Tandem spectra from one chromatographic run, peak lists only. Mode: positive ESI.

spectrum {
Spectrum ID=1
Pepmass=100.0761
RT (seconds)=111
mz	Intensity
88.018	19
100.075	100
}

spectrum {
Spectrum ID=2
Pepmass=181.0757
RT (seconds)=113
mz	Intensity
87.043	11
100.932	9
106.945	18
113.964	33
125.053	8
131.975	14
134.926	8
137.032	15
138.065	9
139.983	21
141.958	79
148.981	8
159.970	100
162.940	10
}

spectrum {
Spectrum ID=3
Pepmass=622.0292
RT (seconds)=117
mz	Intensity
227.927	3
250.912	2
269.933	3
287.945	2
289.944	2
291.936	2
311.955	2
331.959	3
393.968	6
475.994	3
477.988	3
540.005	11
558.029	2
622.031	100
}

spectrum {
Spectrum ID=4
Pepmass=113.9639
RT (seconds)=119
mz	Intensity
83.006	37
87.044	40
90.949	39
91.002	27
96.053	29
97.070	50
97.993	30
100.025	37
100.943	23
113.963	100
}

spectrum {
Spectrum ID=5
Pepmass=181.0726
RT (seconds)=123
mz	Intensity
78.041	5
85.065	6
97.038	5
97.969	21
113.965	7
123.083	5
124.028	5
124.052	19
138.064	16
141.960	35
157.978	8
159.970	29
177.985	6
181.074	100
}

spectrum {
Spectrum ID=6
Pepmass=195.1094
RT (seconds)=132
mz	Intensity
80.907	39
98.060	67
112.942	39
113.962	39
119.018	69
121.034	39
123.074	57
124.994	29
134.059	54
135.043	100
136.070	33
138.065	42
143.021	60
160.093	42
}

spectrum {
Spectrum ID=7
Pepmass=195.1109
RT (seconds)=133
mz	Intensity
84.082	11
107.052	12
126.056	14
135.003	10
135.044	35
140.025	10
140.043	10
141.026	10
144.045	11
148.974	10
156.034	9
167.125	15
170.998	7
195.113	100
}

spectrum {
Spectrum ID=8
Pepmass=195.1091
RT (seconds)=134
mz	Intensity
98.063	15
105.028	22
109.063	16
121.029	26
122.138	11
132.007	28
135.044	100
136.074	14
142.028	26
153.048	22
155.971	22
172.976	12
180.063	26
189.041	19
}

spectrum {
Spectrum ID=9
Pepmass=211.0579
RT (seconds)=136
mz	Intensity
84.962	10
105.035	9
116.976	9
125.985	11
137.061	9
140.994	12
155.022	12
155.043	11
163.015	9
165.006	9
175.095	9
177.041	9
187.134	17
211.059	100
}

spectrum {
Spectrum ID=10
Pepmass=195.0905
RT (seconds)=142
mz	Intensity
83.063	6
91.053	7
107.050	8
115.075	6
131.995	7
133.089	4
138.065	29
139.070	7
149.057	4
160.996	4
168.981	4
171.056	6
176.080	4
195.088	100
}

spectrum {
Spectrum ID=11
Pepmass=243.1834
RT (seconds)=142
mz	Intensity
85.028	11
93.062	8
95.087	8
102.092	39
123.115	34
128.949	10
129.115	8
131.093	9
141.957	15
156.035	8
170.040	8
206.056	9
236.013	8
243.184	100
}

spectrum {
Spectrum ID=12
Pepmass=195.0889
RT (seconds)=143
mz	Intensity
85.062	2
86.104	2
91.058	2
110.073	2
113.956	1
135.041	13
138.066	22
139.073	3
149.010	2
150.048	2
154.969	2
172.990	2
177.028	2
195.089	100
}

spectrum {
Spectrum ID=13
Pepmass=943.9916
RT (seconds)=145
mz	Intensity
172.035	11
230.889	13
285.870	12
304.952	18
397.165	16
444.951	11
457.991	11
500.940	14
523.940	13
536.093	14
615.805	16
684.347	16
706.014	16
943.993	100
}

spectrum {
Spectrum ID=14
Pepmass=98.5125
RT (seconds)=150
mz	Intensity
77.996	11
87.004	100
87.506	7
87.526	10
91.389	9
96.008	12
96.530	14
}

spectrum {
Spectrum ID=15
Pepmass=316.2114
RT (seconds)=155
mz	Intensity
84.076	8
102.090	80
103.094	7
123.118	16
149.063	10
163.025	8
168.845	8
171.100	42
230.904	10
245.963	8
275.260	10
277.092	8
311.913	9
316.216	100
}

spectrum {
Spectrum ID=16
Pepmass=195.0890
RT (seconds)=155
mz	Intensity
86.051	1
107.048	4
123.040	2
131.021	4
133.968	2
135.001	3
135.043	12
138.066	32
141.053	2
151.093	3
171.080	4
180.038	4
193.085	3
195.087	100
}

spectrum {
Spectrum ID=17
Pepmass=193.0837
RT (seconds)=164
mz	Intensity
108.990	43
109.066	35
115.001	49
132.924	44
133.074	35
133.099	38
135.040	100
137.948	41
138.067	62
150.093	60
168.948	52
170.946	60
175.058	41
193.081	63
}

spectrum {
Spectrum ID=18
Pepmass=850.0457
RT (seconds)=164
mz	Intensity
83.023	11
183.951	16
347.936	14
368.928	11
472.951	14
543.953	11
550.561	17
564.060	11
565.876	11
698.301	13
808.006	100
813.586	11
822.778	15
850.057	25
}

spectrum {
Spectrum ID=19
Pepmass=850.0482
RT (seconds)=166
mz	Intensity
196.080	8
212.919	9
223.135	9
248.811	9
256.968	11
367.961	8
408.869	10
563.948	12
576.918	8
675.967	11
703.937	8
807.828	8
808.002	100
843.838	9
}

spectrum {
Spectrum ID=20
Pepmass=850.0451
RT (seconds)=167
mz	Intensity
207.068	10
210.918	17
340.917	10
368.982	9
384.205	10
390.931	10
392.102	10
516.049	10
694.880	12
753.956	11
807.998	100
808.989	19
843.185	11
847.379	14
}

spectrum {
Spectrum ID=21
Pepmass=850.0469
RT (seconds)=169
mz	Intensity
247.937	8
251.087	10
294.979	8
301.090	11
387.850	8
423.951	10
563.967	9
585.060	8
675.979	34
690.020	8
693.990	9
716.011	8
753.967	8
808.002	100
}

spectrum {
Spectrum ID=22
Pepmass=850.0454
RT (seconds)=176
mz	Intensity
84.083	11
86.095	12
183.953	11
227.927	15
232.098	11
235.975	13
277.961	11
324.930	11
564.991	12
565.676	15
683.160	12
770.964	10
807.998	100
809.038	11
}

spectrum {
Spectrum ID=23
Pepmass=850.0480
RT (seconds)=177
mz	Intensity
107.843	9
138.166	10
224.139	10
276.847	9
319.928	9
385.895	8
447.954	10
471.963	10
583.951	9
659.691	9
689.095	9
808.001	100
809.010	19
834.246	9
}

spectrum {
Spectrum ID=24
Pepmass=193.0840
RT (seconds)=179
mz	Intensity
127.001	20
135.048	20
136.045	19
146.024	23
146.060	24
152.071	17
159.091	17
163.056	25
168.022	19
171.073	24
177.117	16
182.064	20
191.063	17
193.087	100
}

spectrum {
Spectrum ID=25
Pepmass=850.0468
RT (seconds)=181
mz	Intensity
147.952	9
160.997	7
185.092	11
299.923	12
301.965	7
481.013	6
507.863	6
523.900	7
655.979	7
675.990	11
808.004	100
808.737	10
808.962	8
809.014	9
}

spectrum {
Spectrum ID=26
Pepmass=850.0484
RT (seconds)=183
mz	Intensity
84.081	10
86.096	17
129.100	10
228.988	10
240.177	13
299.924	9
359.945	10
389.730	11
487.199	12
501.071	12
612.838	11
808.004	100
809.000	26
841.433	10
}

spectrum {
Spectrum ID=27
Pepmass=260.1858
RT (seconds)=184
mz	Intensity
85.029	20
131.005	11
160.989	11
181.126	13
201.110	47
202.999	12
215.027	10
216.006	13
217.934	15
223.904	12
225.156	12
235.989	20
248.088	14
260.189	100
}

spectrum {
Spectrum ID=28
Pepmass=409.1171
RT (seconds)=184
mz	Intensity
184.072	23
223.104	21
281.031	15
302.020	86
303.023	19
304.017	21
320.027	17
344.976	15
348.062	15
357.226	14
365.021	14
385.938	14
393.046	14
409.117	100
}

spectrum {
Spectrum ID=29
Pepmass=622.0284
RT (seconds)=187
mz	Intensity
212.918	3
228.916	3
245.936	2
247.929	2
267.935	3
269.936	3
287.945	3
331.955	5
352.940	2
393.971	3
455.985	3
540.002	11
558.018	3
622.029	100
}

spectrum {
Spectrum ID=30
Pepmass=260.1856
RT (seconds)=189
mz	Intensity
85.028	50
86.035	4
97.064	5
99.079	4
128.968	5
134.104	4
158.927	5
163.073	4
163.156	4
185.015	4
185.988	5
215.119	8
229.104	7
260.184	100
}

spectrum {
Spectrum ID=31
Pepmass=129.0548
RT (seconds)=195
mz	Intensity
83.007	5
86.938	5
98.984	6
101.061	100
101.982	9
111.083	6
111.107	7
113.962	6
129.052	54
}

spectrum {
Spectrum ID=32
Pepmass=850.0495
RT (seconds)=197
mz	Intensity
245.933	24
248.917	29
299.927	22
342.863	16
596.072	16
604.381	21
637.550	16
675.609	19
675.986	41
680.348	20
683.946	15
808.000	100
808.988	34
847.175	20
}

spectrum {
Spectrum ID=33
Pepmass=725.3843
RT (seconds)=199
mz	Intensity
159.093	17
173.128	18
174.133	8
223.117	13
239.114	16
323.182	21
325.157	9
395.217	10
495.723	8
617.376	9
631.290	9
645.382	14
659.842	17
725.384	100
}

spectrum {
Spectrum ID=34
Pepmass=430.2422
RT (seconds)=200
mz	Intensity
123.085	15
123.116	16
132.097	14
176.083	13
216.122	100
231.975	13
239.123	13
241.114	13
310.109	12
311.938	12
327.153	15
362.022	12
377.004	12
430.240	77
}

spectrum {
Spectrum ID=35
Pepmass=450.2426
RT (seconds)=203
mz	Intensity
86.096	100
110.067	28
130.062	36
132.105	51
156.144	17
171.083	17
228.922	19
251.153	17
277.144	29
278.860	20
369.074	17
384.193	20
416.232	17
431.213	17
}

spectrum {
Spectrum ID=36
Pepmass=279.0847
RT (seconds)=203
mz	Intensity
77.006	7
100.074	10
109.023	8
144.006	7
145.047	9
149.024	9
150.973	10
161.132	8
196.983	8
234.089	8
238.929	11
261.071	23
261.196	19
279.088	100
}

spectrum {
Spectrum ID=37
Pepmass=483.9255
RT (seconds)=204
mz	Intensity
86.096	100
130.064	37
132.062	22
132.099	68
150.095	22
159.080	28
159.095	43
209.055	32
239.091	20
239.113	20
246.105	19
259.160	19
403.041	20
477.256	21
}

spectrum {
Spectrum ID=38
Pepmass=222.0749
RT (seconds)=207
mz	Intensity
119.087	14
121.022	9
121.098	11
141.046	14
157.971	16
158.983	14
159.950	11
165.004	10
176.072	9
178.975	16
190.047	10
192.052	12
198.112	11
222.077	100
}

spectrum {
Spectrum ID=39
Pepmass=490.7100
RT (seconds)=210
mz	Intensity
167.017	11
317.172	9
327.145	10
334.120	10
340.130	17
345.239	10
393.661	9
412.455	12
421.106	10
421.505	17
425.469	16
481.708	11
488.284	12
490.710	100
}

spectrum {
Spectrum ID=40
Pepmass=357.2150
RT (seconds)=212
mz	Intensity
84.080	12
115.036	16
123.115	26
143.093	66
145.052	12
159.063	22
169.005	8
202.108	47
216.124	42
236.084	8
250.154	100
324.210	10
331.222	10
357.213	57
}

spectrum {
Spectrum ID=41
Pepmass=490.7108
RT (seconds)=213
mz	Intensity
110.070	24
121.992	14
238.108	13
254.064	12
274.083	14
332.772	16
336.126	12
351.073	23
367.112	14
373.885	14
434.174	26
453.209	14
484.125	15
490.713	100
}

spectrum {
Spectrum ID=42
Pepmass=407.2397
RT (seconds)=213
mz	Intensity
86.097	12
106.048	6
128.109	26
136.085	6
170.084	7
245.193	18
287.194	100
288.192	8
299.114	6
305.028	6
323.199	15
337.207	9
371.226	7
407.240	16
}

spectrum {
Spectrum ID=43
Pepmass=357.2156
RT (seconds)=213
mz	Intensity
99.043	11
115.037	5
123.119	21
143.094	18
145.049	9
159.065	10
202.107	13
216.123	23
217.125	8
228.122	5
250.154	100
251.159	10
283.975	8
357.215	53
}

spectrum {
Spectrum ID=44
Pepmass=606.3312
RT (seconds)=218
mz	Intensity
86.096	12
131.081	7
159.093	13
242.199	6
405.211	7
407.251	6
475.236	6
484.245	14
484.739	7
527.226	6
532.280	13
541.285	7
597.322	6
606.331	100
}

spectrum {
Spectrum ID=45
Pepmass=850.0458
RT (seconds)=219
mz	Intensity
171.115	12
202.948	11
227.924	19
317.940	12
397.943	11
429.030	14
523.425	11
645.144	11
672.312	11
675.974	19
808.004	100
808.974	14
809.009	18
850.044	33
}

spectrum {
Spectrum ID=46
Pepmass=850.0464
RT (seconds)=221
mz	Intensity
272.022	15
298.164	13
317.951	14
411.947	14
426.199	13
573.284	18
639.060	13
644.732	14
675.997	19
719.154	14
752.975	13
808.000	100
808.989	24
809.992	16
}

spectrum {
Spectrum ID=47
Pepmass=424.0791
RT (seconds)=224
mz	Intensity
86.099	24
182.062	11
189.016	12
190.009	10
200.025	15
210.055	11
222.931	11
223.065	12
232.034	18
302.021	100
303.021	18
304.019	26
320.031	10
424.082	67
}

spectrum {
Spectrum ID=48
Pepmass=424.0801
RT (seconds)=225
mz	Intensity
144.988	12
166.992	18
178.961	16
209.048	13
215.019	16
230.036	25
238.054	27
256.015	17
266.044	20
302.017	32
313.214	20
323.038	15
379.010	14
424.079	100
}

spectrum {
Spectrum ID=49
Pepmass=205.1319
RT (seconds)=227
mz	Intensity
75.020	9
97.009	10
139.984	10
145.104	10
146.983	13
163.000	18
163.025	9
163.118	22
165.006	12
169.085	13
178.120	33
188.062	12
188.133	10
205.134	100
}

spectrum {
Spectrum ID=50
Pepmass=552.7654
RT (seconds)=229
mz	Intensity
86.096	100
123.055	30
125.035	17
132.099	41
228.918	18
260.812	22
264.113	19
277.002	17
293.007	26
314.132	19
406.478	19
478.211	42
480.480	18
526.985	26
}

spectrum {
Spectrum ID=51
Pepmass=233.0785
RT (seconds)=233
mz	Intensity
95.017	12
115.034	15
125.987	18
127.053	10
137.097	9
144.031	13
145.017	9
181.124	11
190.980	9
203.026	8
211.128	9
220.132	9
223.127	15
233.080	100
}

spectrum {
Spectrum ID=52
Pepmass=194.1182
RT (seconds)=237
mz	Intensity
98.989	12
107.073	9
111.078	13
115.114	9
134.964	14
135.043	16
135.119	9
151.121	9
165.018	11
175.108	9
177.055	12
183.015	10
188.107	16
194.122	100
}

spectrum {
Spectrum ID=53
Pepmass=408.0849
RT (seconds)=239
mz	Intensity
141.077	10
230.025	8
232.032	15
258.032	69
260.028	19
286.025	73
288.025	37
304.032	33
306.033	19
332.065	14
353.011	8
362.042	9
364.038	14
408.087	100
}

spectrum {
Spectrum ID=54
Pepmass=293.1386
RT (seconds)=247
mz	Intensity
184.108	25
188.093	23
195.086	23
202.106	24
211.073	23
219.116	26
223.819	26
225.101	48
227.118	62
236.119	26
241.131	27
253.100	34
286.135	23
293.141	100
}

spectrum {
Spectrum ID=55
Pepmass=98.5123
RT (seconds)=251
mz	Intensity
74.999	17
82.066	19
87.003	100
96.008	60
}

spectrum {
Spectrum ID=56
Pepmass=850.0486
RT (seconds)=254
mz	Intensity
247.923	16
266.922	12
299.922	13
319.042	14
344.907	13
534.810	16
540.039	13
540.273	13
543.964	15
744.695	14
807.859	13
807.996	100
808.994	17
809.012	16
}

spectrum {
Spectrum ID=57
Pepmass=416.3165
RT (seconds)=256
mz	Intensity
211.131	10
224.009	7
225.099	6
240.125	10
262.137	7
271.144	9
279.115	7
297.063	7
299.139	100
312.023	7
333.683	8
337.207	8
397.076	7
416.316	83
}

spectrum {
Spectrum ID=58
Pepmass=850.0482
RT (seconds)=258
mz	Intensity
80.946	12
129.103	13
182.973	12
227.932	12
256.978	11
422.984	15
434.397	12
462.015	13
567.318	13
644.017	16
675.983	21
808.005	100
808.998	14
850.038	14
}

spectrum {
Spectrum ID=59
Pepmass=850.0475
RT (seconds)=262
mz	Intensity
133.979	10
188.929	8
245.949	11
248.926	10
299.155	8
366.801	9
554.336	10
636.995	14
656.465	9
807.998	100
809.003	27
827.684	10
832.539	10
850.056	20
}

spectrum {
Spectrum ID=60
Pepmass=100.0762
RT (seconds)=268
mz	Intensity
88.010	9
100.074	100
}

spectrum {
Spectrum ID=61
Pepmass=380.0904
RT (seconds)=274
mz	Intensity
140.083	19
173.028	16
180.088	21
193.052	19
195.073	19
244.966	18
264.051	18
266.051	20
276.045	100
278.039	63
301.103	22
304.075	57
338.979	18
380.089	95
}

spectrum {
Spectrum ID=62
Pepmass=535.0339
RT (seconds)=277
mz	Intensity
101.058	18
183.948	31
188.075	65
191.977	21
216.998	15
301.979	20
302.988	64
303.994	31
319.992	17
348.978	56
364.903	15
459.273	13
478.069	14
535.035	100
}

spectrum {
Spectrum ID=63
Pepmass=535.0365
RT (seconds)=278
mz	Intensity
181.953	7
183.951	15
188.077	24
190.074	6
259.971	7
278.988	6
294.955	10
302.987	66
303.992	11
341.272	6
347.967	6
348.972	24
350.969	9
535.036	100
}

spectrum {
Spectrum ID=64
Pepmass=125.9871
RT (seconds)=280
mz	Intensity
84.960	100
97.026	13
102.973	24
110.975	8
}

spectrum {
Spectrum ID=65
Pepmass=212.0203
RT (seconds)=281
mz	Intensity
110.067	8
113.095	7
125.987	15
143.992	8
151.075	8
167.994	58
168.993	14
174.990	8
182.060	8
192.050	9
194.007	23
196.125	8
205.991	9
212.021	100
}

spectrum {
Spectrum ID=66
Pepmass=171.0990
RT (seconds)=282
mz	Intensity
75.991	11
84.959	11
85.966	12
109.091	13
109.960	5
113.046	6
131.923	13
143.110	12
147.043	11
147.985	8
149.961	15
153.093	10
171.098	100
}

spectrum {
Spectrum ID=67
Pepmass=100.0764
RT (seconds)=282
mz	Intensity
82.060	6
87.002	11
100.076	100
}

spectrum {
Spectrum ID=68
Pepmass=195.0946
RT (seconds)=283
mz	Intensity
95.042	78
109.069	98
113.964	96
116.992	57
125.967	49
133.044	88
138.064	100
149.131	69
153.022	69
154.994	57
159.054	80
177.969	69
179.031	78
181.079	67
}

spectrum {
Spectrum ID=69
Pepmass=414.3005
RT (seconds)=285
mz	Intensity
76.040	19
85.065	25
107.087	19
133.103	27
159.114	20
161.130	20
171.993	20
189.127	21
189.928	20
228.049	20
247.077	18
285.215	18
368.189	19
414.305	100
}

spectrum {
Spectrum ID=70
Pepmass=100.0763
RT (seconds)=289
mz	Intensity
76.018	8
83.084	6
88.004	8
88.021	11
89.005	10
90.949	8
94.029	9
100.076	100
}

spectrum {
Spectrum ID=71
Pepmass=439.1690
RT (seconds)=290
mz	Intensity
161.999	9
180.081	16
192.076	11
207.091	100
217.030	27
235.100	20
245.154	24
251.126	10
269.795	9
339.162	14
361.133	9
375.148	12
403.144	43
421.155	33
}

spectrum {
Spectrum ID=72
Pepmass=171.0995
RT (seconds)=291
mz	Intensity
97.064	9
113.057	8
125.098	8
125.999	11
128.955	7
128.986	10
130.054	10
131.926	12
153.006	7
155.107	6
158.095	7
165.009	10
168.942	7
171.099	100
}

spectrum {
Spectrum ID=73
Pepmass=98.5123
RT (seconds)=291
mz	Intensity
78.001	12
85.023	11
86.975	16
87.003	100
87.115	5
95.028	3
96.007	11
97.009	12
}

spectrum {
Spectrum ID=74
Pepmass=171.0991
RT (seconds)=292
mz	Intensity
102.976	9
106.061	4
122.018	7
124.056	4
128.956	4
129.022	7
135.932	5
137.054	10
137.099	6
149.065	9
151.029	6
157.070	5
167.949	9
171.101	100
}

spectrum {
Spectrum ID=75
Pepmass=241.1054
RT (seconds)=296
mz	Intensity
81.069	8
97.067	11
138.985	8
139.008	8
177.965	9
202.002	6
241.105	100
}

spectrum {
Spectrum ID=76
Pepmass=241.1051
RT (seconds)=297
mz	Intensity
79.001	11
147.080	9
159.966	9
165.093	10
172.008	9
186.993	8
187.149	9
188.060	14
195.097	8
203.063	10
203.147	8
219.020	11
234.068	9
241.103	100
}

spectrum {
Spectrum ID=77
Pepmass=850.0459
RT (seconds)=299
mz	Intensity
171.041	15
227.926	18
359.943	16
418.217	16
431.956	19
461.060	16
475.983	21
676.024	15
681.023	25
800.779	16
807.924	30
808.001	100
809.019	27
822.494	16
}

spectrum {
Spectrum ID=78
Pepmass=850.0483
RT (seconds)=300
mz	Intensity
110.072	10
195.103	11
227.101	10
245.935	10
251.018	10
255.218	10
347.331	11
543.959	12
628.647	21
632.549	10
675.969	11
808.001	100
809.007	24
850.058	10
}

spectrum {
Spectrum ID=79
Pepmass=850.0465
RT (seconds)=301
mz	Intensity
84.081	14
244.855	14
247.934	13
271.206	20
294.099	13
337.265	14
349.203	18
411.950	13
571.966	15
655.972	13
675.973	17
807.996	100
808.989	15
850.059	24
}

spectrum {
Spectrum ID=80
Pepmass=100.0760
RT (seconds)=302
mz	Intensity
79.018	10
100.077	100
}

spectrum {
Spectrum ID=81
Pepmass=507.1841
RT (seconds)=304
mz	Intensity
119.076	13
136.921	23
154.928	18
164.923	13
177.946	13
183.124	16
228.108	12
252.967	12
327.178	23
412.260	13
438.506	12
443.142	100
466.153	14
502.175	16
}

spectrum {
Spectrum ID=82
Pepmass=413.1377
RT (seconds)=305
mz	Intensity
103.095	12
142.938	100
158.106	22
239.089	12
240.061	21
254.194	17
273.208	15
329.193	11
331.381	13
339.276	12
366.894	12
379.144	11
411.167	16
413.137	29
}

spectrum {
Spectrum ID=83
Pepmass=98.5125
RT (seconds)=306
mz	Intensity
77.996	19
87.004	56
96.008	100
96.121	5
}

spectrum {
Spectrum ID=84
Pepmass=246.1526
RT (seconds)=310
mz	Intensity
85.009	11
88.039	10
124.089	21
134.040	14
142.158	16
151.115	15
194.012	13
197.006	12
201.109	10
201.149	12
226.224	10
227.160	10
229.128	37
246.154	100
}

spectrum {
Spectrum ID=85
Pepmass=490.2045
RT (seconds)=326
mz	Intensity
86.097	11
169.067	12
229.080	19
230.084	9
249.129	9
249.293	11
274.028	9
314.177	98
315.166	23
338.185	11
413.268	19
472.713	9
487.232	12
488.296	100
}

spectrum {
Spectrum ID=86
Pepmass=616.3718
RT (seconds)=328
mz	Intensity
186.963	30
227.923	60
227.962	23
229.922	35
246.914	28
266.919	24
269.933	31
351.967	26
413.985	46
440.342	53
540.012	58
558.018	26
582.249	35
616.375	100
}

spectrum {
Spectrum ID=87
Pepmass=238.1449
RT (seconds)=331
mz	Intensity
81.069	3
82.075	3
95.050	3
126.953	2
135.115	2
136.111	6
137.096	5
141.000	3
148.074	3
149.079	3
157.973	2
178.122	50
179.128	7
238.143	100
}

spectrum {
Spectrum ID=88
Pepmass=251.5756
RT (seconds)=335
mz	Intensity
81.958	9
83.084	11
141.086	12
168.944	13
176.040	15
189.031	13
191.072	12
193.204	14
198.036	100
199.046	14
207.052	17
209.042	10
212.985	12
233.016	9
}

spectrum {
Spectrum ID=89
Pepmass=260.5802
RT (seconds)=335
mz	Intensity
109.089	14
126.091	19
159.982	10
180.031	10
193.098	10
198.041	100
202.164	8
207.047	71
207.137	10
221.043	8
225.065	8
226.885	11
226.991	11
237.070	12
}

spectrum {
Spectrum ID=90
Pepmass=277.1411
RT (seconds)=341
mz	Intensity
135.117	5
169.010	6
189.004	14
190.048	6
202.049	4
240.093	7
277.144	100
}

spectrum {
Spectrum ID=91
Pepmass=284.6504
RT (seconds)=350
mz	Intensity
93.071	24
147.080	28
149.133	24
152.041	52
163.012	25
163.153	27
167.928	32
170.920	24
172.125	37
224.108	25
226.045	25
244.129	24
253.139	100
253.978	26
}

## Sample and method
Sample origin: Homo sapiens
Instrument: maXis 4G
Preparation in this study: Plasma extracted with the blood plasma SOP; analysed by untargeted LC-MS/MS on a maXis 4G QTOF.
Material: blood plasma
Clinical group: healthy
Study: Nobel twin study blood plasma
